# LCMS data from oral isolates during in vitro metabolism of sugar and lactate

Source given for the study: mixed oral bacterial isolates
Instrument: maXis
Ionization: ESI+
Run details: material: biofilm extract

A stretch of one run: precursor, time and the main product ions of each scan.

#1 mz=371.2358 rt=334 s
144.996,19 | 157.078,17 | 195.024,16 | 247.927,30 | 269.932,18 | 274.931,17 | 313.962,17 | 320.703,20 | 337.996,17 | 339.005,17 | 349.008,29 | 353.954,20 | 359.998,17 | 371.231,100

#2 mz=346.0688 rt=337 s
157.095,35 | 158.924,9 | 167.067,10 | 175.026,12 | 188.138,11 | 202.957,14 | 213.034,10 | 268.101,11 | 297.869,12 | 299.989,13 | 307.072,11 | 311.988,10 | 328.184,10 | 346.065,100

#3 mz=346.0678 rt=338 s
105.036,13 | 114.055,11 | 147.028,14 | 157.097,29 | 167.111,14 | 168.082,15 | 186.922,13 | 214.955,14 | 280.076,12 | 303.127,13 | 314.994,12 | 343.789,12 | 344.224,14 | 346.064,100

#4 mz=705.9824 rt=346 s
133.087,18 | 265.166,23 | 265.241,21 | 345.137,17 | 365.030,17 | 408.950,16 | 409.244,19 | 458.867,21 | 480.278,17 | 563.533,18 | 622.030,27 | 644.009,100 | 645.006,22 | 705.973,52

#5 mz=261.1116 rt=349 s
107.085,5 | 130.064,5 | 131.001,9 | 158.063,5 | 177.144,5 | 177.878,5 | 201.097,5 | 204.105,7 | 206.022,5 | 229.100,6 | 229.150,5 | 231.130,5 | 259.143,8 | 261.109,100

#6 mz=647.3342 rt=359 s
166.089,10 | 177.110,10 | 244.962,9 | 309.193,9 | 362.006,9 | 372.974,10 | 441.739,9 | 481.203,9 | 501.990,9 | 508.476,9 | 622.593,11 | 630.349,10 | 644.009,100 | 645.014,54

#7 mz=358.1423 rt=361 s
161.102,14 | 195.099,14 | 201.071,16 | 226.947,16 | 253.097,100 | 254.098,31 | 267.111,21 | 295.105,66 | 296.111,14 | 298.114,30 | 313.113,23 | 340.127,100 | 341.137,23 | 358.138,50

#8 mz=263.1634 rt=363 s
106.955,15 | 131.001,14 | 143.085,12 | 151.012,13 | 161.130,13 | 165.973,13 | 170.997,13 | 195.032,13 | 198.964,13 | 215.998,16 | 219.104,16 | 227.118,14 | 261.119,17 | 263.162,100

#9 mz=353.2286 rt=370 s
125.137,11 | 157.101,11 | 167.031,10 | 167.938,12 | 176.152,12 | 180.957,11 | 181.998,11 | 197.167,12 | 200.963,10 | 214.941,10 | 278.095,12 | 289.162,10 | 317.036,11 | 353.228,100

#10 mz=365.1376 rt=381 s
192.989,19 | 203.988,11 | 229.129,11 | 231.894,11 | 241.894,17 | 242.077,16 | 274.186,13 | 299.109,15 | 307.059,13 | 321.117,19 | 331.223,14 | 345.063,11 | 363.158,13 | 365.134,100

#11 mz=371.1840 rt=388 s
168.007,57 | 188.982,55 | 243.936,54 | 247.933,64 | 265.958,54 | 283.126,100 | 315.086,63 | 318.991,61 | 332.942,71 | 339.000,95 | 349.003,75 | 355.125,58 | 366.023,60 | 371.183,55

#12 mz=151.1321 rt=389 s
88.969,4 | 93.072,5 | 106.062,4 | 107.071,5 | 109.100,5 | 114.004,4 | 120.082,18 | 121.080,5 | 124.013,5 | 132.003,5 | 134.096,39 | 135.104,100 | 136.106,12 | 151.131,33

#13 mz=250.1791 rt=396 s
131.003,11 | 137.961,10 | 149.013,10 | 168.937,10 | 172.108,12 | 173.031,16 | 175.066,12 | 181.094,10 | 184.947,10 | 188.151,10 | 208.127,10 | 211.917,9 | 241.162,12 | 250.177,100

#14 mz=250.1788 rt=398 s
105.068,13 | 114.969,13 | 145.104,16 | 149.059,12 | 166.153,15 | 166.947,14 | 185.930,16 | 188.018,13 | 196.171,14 | 198.110,15 | 199.114,13 | 226.066,13 | 236.906,15 | 250.177,100

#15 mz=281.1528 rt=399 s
131.085,12 | 140.896,12 | 145.087,17 | 166.987,14 | 191.976,12 | 214.912,15 | 223.096,13 | 240.016,17 | 247.166,13 | 254.923,14 | 264.054,20 | 269.076,14 | 279.148,12 | 281.150,100

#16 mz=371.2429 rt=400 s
157.091,26 | 185.949,45 | 226.980,26 | 267.101,28 | 307.991,28 | 308.987,26 | 329.002,34 | 329.198,27 | 329.989,30 | 331.191,31 | 335.001,29 | 337.099,26 | 355.188,27 | 371.243,100

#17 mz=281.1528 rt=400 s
147.076,10 | 156.884,11 | 168.000,9 | 201.047,15 | 218.012,12 | 219.133,9 | 220.121,13 | 222.006,13 | 225.014,9 | 231.097,9 | 235.120,11 | 279.091,20 | 279.193,16 | 281.151,100

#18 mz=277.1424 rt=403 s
134.944,13 | 166.988,14 | 169.974,13 | 194.941,12 | 201.049,13 | 205.977,14 | 219.059,37 | 231.088,14 | 232.173,12 | 253.067,12 | 254.069,14 | 257.117,12 | 264.901,12 | 277.139,100

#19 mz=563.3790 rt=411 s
159.103,11 | 195.973,10 | 219.092,11 | 262.129,13 | 284.225,12 | 298.970,12 | 320.985,13 | 355.879,14 | 383.053,12 | 385.281,15 | 393.082,12 | 426.177,10 | 498.167,10 | 563.377,100

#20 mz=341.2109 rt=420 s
128.991,11 | 169.095,11 | 171.933,12 | 176.943,11 | 226.162,11 | 232.085,10 | 240.232,100 | 274.925,12 | 280.160,10 | 283.169,11 | 301.180,12 | 319.945,15 | 339.183,20 | 341.207,42

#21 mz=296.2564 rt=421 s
111.116,5 | 128.070,6 | 149.137,6 | 181.011,6 | 197.069,7 | 202.892,6 | 204.079,6 | 206.110,5 | 222.107,5 | 223.117,6 | 235.145,6 | 282.050,11 | 283.109,5 | 296.255,100

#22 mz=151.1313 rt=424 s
92.057,4 | 118.062,3 | 120.081,6 | 122.095,6 | 129.063,3 | 132.076,3 | 134.096,41 | 134.997,3 | 135.104,100 | 136.107,13 | 137.109,5 | 148.106,4 | 149.060,3 | 151.131,22

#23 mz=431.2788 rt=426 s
282.146,5 | 286.010,7 | 338.412,6 | 353.986,5 | 355.252,6 | 366.884,6 | 372.701,8 | 373.205,5 | 391.190,5 | 392.226,5 | 393.749,7 | 394.112,5 | 429.272,5 | 431.276,100

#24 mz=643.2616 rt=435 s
281.101,30 | 297.125,27 | 324.098,27 | 364.844,29 | 385.138,25 | 409.158,65 | 471.177,37 | 481.020,25 | 496.121,25 | 550.727,24 | 622.049,29 | 639.123,27 | 641.484,47 | 643.256,100

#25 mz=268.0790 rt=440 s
107.046,15 | 119.048,14 | 144.043,14 | 156.045,22 | 163.025,18 | 172.944,15 | 190.030,44 | 191.032,26 | 208.113,16 | 225.128,17 | 229.002,16 | 250.100,15 | 250.935,15 | 268.078,100

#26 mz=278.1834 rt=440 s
163.147,47 | 204.073,45 | 205.067,42 | 208.013,40 | 212.949,57 | 215.031,47 | 236.000,44 | 237.188,44 | 255.998,45 | 256.033,44 | 269.220,46 | 276.123,42 | 276.289,53 | 278.180,100

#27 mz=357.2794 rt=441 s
149.129,17 | 161.131,28 | 165.126,17 | 176.147,18 | 203.179,17 | 257.225,23 | 261.237,18 | 264.982,17 | 283.179,20 | 284.158,20 | 310.206,16 | 323.246,18 | 326.050,18 | 357.278,100

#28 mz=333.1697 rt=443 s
128.066,12 | 133.098,11 | 141.912,13 | 157.123,13 | 207.029,12 | 223.025,12 | 226.903,12 | 249.150,11 | 279.228,11 | 288.205,11 | 297.183,21 | 311.215,12 | 331.068,15 | 333.166,100

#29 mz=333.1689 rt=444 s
91.061,8 | 142.127,10 | 149.140,8 | 164.947,8 | 193.125,11 | 243.063,9 | 243.208,9 | 250.951,9 | 276.991,8 | 279.228,10 | 286.185,8 | 325.098,9 | 331.224,9 | 333.167,100

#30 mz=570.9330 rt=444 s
145.013,11 | 159.090,14 | 275.942,11 | 316.930,100 | 317.934,24 | 318.926,57 | 319.176,11 | 319.931,14 | 336.943,18 | 355.155,12 | 487.581,11 | 492.997,11 | 518.275,12 | 570.929,12
